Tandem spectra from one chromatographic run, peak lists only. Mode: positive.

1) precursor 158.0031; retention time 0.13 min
<p m="78.997" h="0.162"/>; <p m="97.008" h="0.474"/>
<p m="106.992" h="1.000"/>; <p m="120.023" h="0.061"/>
<p m="125.003" h="0.969"/>; <p m="148.018" h="0.049"/>

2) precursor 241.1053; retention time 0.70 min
<p m="95.050" h="0.059"/>; <p m="95.086" h="0.046"/>
<p m="97.065" h="0.063"/>; <p m="99.045" h="0.105"/>
<p m="123.081" h="0.051"/>; <p m="135.081" h="0.047"/>
<p m="159.081" h="0.043"/>; <p m="167.070" h="0.071"/>
<p m="205.086" h="0.056"/>; <p m="223.095" h="0.118"/>
<p m="241.105" h="1.000"/>

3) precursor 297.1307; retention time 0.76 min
<p m="53.125" h="0.053"/>; <p m="56.746" h="0.058"/>
<p m="56.869" h="0.076"/>; <p m="58.591" h="0.065"/>
<p m="58.767" h="0.063"/>; <p m="78.261" h="0.163"/>
<p m="92.438" h="0.077"/>; <p m="129.942" h="0.069"/>
<p m="175.291" h="0.082"/>; <p m="297.129" h="1.000"/>

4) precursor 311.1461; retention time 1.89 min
<p m="86.105" h="0.061"/>; <p m="197.080" h="0.096"/>
<p m="221.081" h="0.237"/>; <p m="293.147" h="0.091"/>
<p m="311.146" h="1.000"/>

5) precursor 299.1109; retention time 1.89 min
<p m="81.034" h="0.065"/>; <p m="85.066" h="0.047"/>
<p m="95.050" h="0.084"/>; <p m="95.974" h="0.052"/>
<p m="99.044" h="0.138"/>; <p m="135.082" h="0.065"/>
<p m="141.178" h="0.054"/>; <p m="165.090" h="0.053"/>
<p m="194.057" h="0.056"/>; <p m="197.082" h="0.103"/>
<p m="209.082" h="0.069"/>; <p m="217.123" h="0.060"/>
<p m="223.097" h="0.060"/>; <p m="251.094" h="0.083"/>
<p m="251.126" h="0.091"/>; <p m="263.093" h="0.122"/>
<p m="263.128" h="0.060"/>; <p m="281.104" h="0.060"/>
<p m="281.137" h="0.114"/>; <p m="299.112" h="1.000"/>

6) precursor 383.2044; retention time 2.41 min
<p m="272.219" h="0.056"/>; <p m="334.203" h="0.069"/>
<p m="365.193" h="0.113"/>; <p m="383.206" h="1.000"/>

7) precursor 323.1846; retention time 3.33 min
<p m="71.050" h="0.044"/>; <p m="83.049" h="0.052"/>
<p m="85.065" h="0.056"/>; <p m="93.070" h="0.054"/>
<p m="95.049" h="0.086"/>; <p m="95.085" h="0.051"/>
<p m="97.065" h="0.072"/>; <p m="99.044" h="0.114"/>
<p m="107.049" h="0.059"/>; <p m="107.085" h="0.074"/>
<p m="109.065" h="0.078"/>; <p m="109.102" h="0.052"/>
<p m="111.081" h="0.066"/>; <p m="121.065" h="0.049"/>
<p m="121.101" h="0.054"/>; <p m="123.081" h="0.112"/>
<p m="125.060" h="0.069"/>; <p m="125.096" h="0.053"/>
<p m="135.080" h="0.052"/>; <p m="137.059" h="0.041"/>
<p m="137.096" h="0.087"/>; <p m="139.076" h="0.055"/>
<p m="145.101" h="0.040"/>; <p m="147.081" h="0.044"/>
<p m="149.096" h="0.074"/>; <p m="151.075" h="0.057"/>
<p m="153.091" h="0.085"/>; <p m="163.112" h="0.056"/>
<p m="165.091" h="0.068"/>; <p m="167.107" h="0.040"/>
<p m="175.112" h="0.060"/>; <p m="177.091" h="0.038"/>
<p m="205.122" h="0.051"/>; <p m="287.165" h="0.093"/>
<p m="305.176" h="0.063"/>; <p m="323.183" h="1.000"/>

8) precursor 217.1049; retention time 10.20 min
<p m="80.948" h="0.485"/>; <p m="90.977" h="0.123"/>
<p m="147.056" h="0.026"/>; <p m="217.105" h="1.000"/>

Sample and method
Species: Homo sapiens
Mass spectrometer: Q Exactive
Material: skin swab
Project: Pharm vs Control Skin study
Repository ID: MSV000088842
